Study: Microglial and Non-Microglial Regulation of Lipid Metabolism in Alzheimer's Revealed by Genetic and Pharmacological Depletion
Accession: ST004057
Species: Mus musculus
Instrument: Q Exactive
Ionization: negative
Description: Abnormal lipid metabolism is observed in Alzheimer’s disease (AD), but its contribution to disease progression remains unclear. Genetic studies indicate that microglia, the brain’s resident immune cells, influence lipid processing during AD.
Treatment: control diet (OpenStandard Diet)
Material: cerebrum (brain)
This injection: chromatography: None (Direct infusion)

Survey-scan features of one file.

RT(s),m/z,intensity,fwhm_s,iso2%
67,597.426,1.6e4,25,-
67,790.550,1.4e4,7,-
67,927.933,1.4e4,39,-
68,567.434,5.6e4,52,-
68,826.937,4.2e4,73,-
68,760.945,3.8e4,69,-
68,585.396,2.0e4,26,-
68,904.947,2.0e4,66,-
68,609.453,1.6e4,40,-
68,581.422,1.4e4,34,-
69,910.936,3.3e4,71,-
69,968.941,2.7e4,57,-
69,624.446,1.5e4,25,-
70,936.839,1.4e4,51,-
71,822.524,1.4e4,5,-
72,565.437,1.9e5,52,6
72,568.437,2.8e4,47,-
72,581.380,1.7e4,17,-
72,625.406,1.5e4,27,-
72,766.567,1.4e4,8,-
74,988.841,2.2e4,55,-
75,986.835,8.3e5,67,-
75,960.932,4.3e4,70,-
75,768.954,2.4e4,49,-
75,836.941,2.4e4,77,-
75,710.949,2.3e4,60,-
75,584.811,1.7e4,15,-
75,724.430,4.8e4,3,-
75,870.944,4.3e4,65,-
75,748.522,2.5e4,23,-
75,802.956,1.4e4,54,-
75,561.308,1.4e4,22,-
76,970.937,5.1e4,69,-
76,868.947,3.3e4,47,-
76,892.946,1.7e4,68,-
77,936.935,4.6e4,77,-
77,844.944,2.2e4,66,-
77,668.961,2.0e4,49,-
77,962.970,1.9e4,54,-
77,734.938,1.7e4,20,-
